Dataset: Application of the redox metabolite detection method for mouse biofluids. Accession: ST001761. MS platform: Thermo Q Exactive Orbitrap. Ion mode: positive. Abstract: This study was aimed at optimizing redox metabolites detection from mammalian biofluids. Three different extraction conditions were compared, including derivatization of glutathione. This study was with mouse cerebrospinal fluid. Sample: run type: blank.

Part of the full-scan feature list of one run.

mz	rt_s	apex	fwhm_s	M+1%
574.431	489	8.9e4	161	-
602.462	490	8.7e4	227	41
74.096	493	5.9e6	14	-
104.071	495	1.0e7	12	5
86.060	495	1.0e6	147	-
171.138	495	2.7e5	622	-
409.183	495	1.6e5	151	-
350.326	495	1.2e5	148	-
188.027	496	1.6e5	26	-
236.222	498	2.9e5	130	-
148.034	498	1.3e5	21	-
399.250	502	2.3e5	411	-
74.096	507	5.7e6	9	-
261.242	508	9.4e4	484	-
219.195	513	6.9e5	150	-
315.252	513	3.0e5	112	-
131.162	513	1.8e5	137	-
332.279	514	1.2e5	121	-
420.332	517	1.1e6	469	-
360.310	517	1.7e5	93	-
263.110	517	1.5e5	62	-
355.288	517	1.3e5	84	-
371.315	517	1.2e5	399	-
382.316	517	1.2e5	84	-
468.389	517	9.6e4	146	-
526.431	517	9.6e4	186	-
394.353	517	8.7e4	183	-
294.227	517	8.5e4	150	-
379.237	519	3.1e5	417	-
664.462	519	1.0e5	185	-
204.087	519	9.8e4	139	-
312.167	519	7.9e4	143	-
354.285	523	6.3e5	122	-
620.436	523	1.3e5	186	-
476.394	523	1.3e5	151	-
408.272	523	1.1e5	152	-
403.305	523	8.5e4	182	-
74.096	525	7.1e6	21	-
248.113	525	2.0e5	103	-
532.384	525	1.3e5	188	-
435.300	525	1.3e5	143	-
415.211	525	8.8e4	149	-
380.241	525	8.2e4	202	-
148.025	525	7.7e4	199	-
358.980	531	8.7e4	86	-
98.984	531	7.7e4	315	-
74.096	532	7.0e6	9	-
207.159	532	5.9e5	132	-
176.092	532	8.1e4	87	-
220.199	534	9.4e4	109	-
576.410	537	1.3e5	188	-
407.269	540	3.7e5	199	-
488.358	540	1.3e5	155	-
482.404	540	9.8e4	163	-
444.332	540	9.0e4	167	-
322.295	540	8.8e4	162	-
252.217	541	7.9e4	87	-
224.185	544	1.3e5	126	-
521.381	547	8.0e4	159	-
173.165	554	7.9e4	219	-
74.096	555	7.3e6	36	-
140.118	555	2.3e5	12	-
152.118	555	2.1e5	6	-
138.103	555	2.0e5	8	-
136.062	555	1.4e5	9	-
166.134	555	1.4e5	6	-
170.165	555	1.2e5	72	-
177.113	555	1.0e5	8	-
167.129	555	9.6e4	14	-
141.139	555	9.1e4	30	-
154.097	555	8.9e4	8	-
168.113	555	8.8e4	12	-
97.076	555	8.5e4	21	-
163.098	555	8.3e4	6	-
139.098	555	8.1e4	17	-
164.118	555	8.1e4	17	-
206.140	555	7.7e4	18	-
205.144	555	7.5e4	21	-
123.092	555	7.2e4	208	-
308.091	557	7.7e4	26	-
250.086	561	1.0e5	193	-
167.154	575	2.0e5	153	-
156.077	575	7.9e4	77	-
74.096	576	7.5e6	15	-
168.946	581	7.6e4	204	-
74.096	582	6.1e6	8	-
144.927	585	1.4e5	218	-
128.953	587	8.4e5	222	-
139.123	591	6.7e5	151	-
168.069	591	8.7e4	11	-
230.140	591	8.0e4	153	-
123.040	594	2.6e5	299	-
202.922	594	1.7e5	181	-
186.944	596	1.0e5	182	-
210.196	597	1.1e5	144	-
234.918	600	1.0e5	207	-
74.096	602	8.4e6	26	-
182.165	605	7.8e4	79	-
365.105	607	1.9e5	59	14
139.018	629	1.6e5	276	-
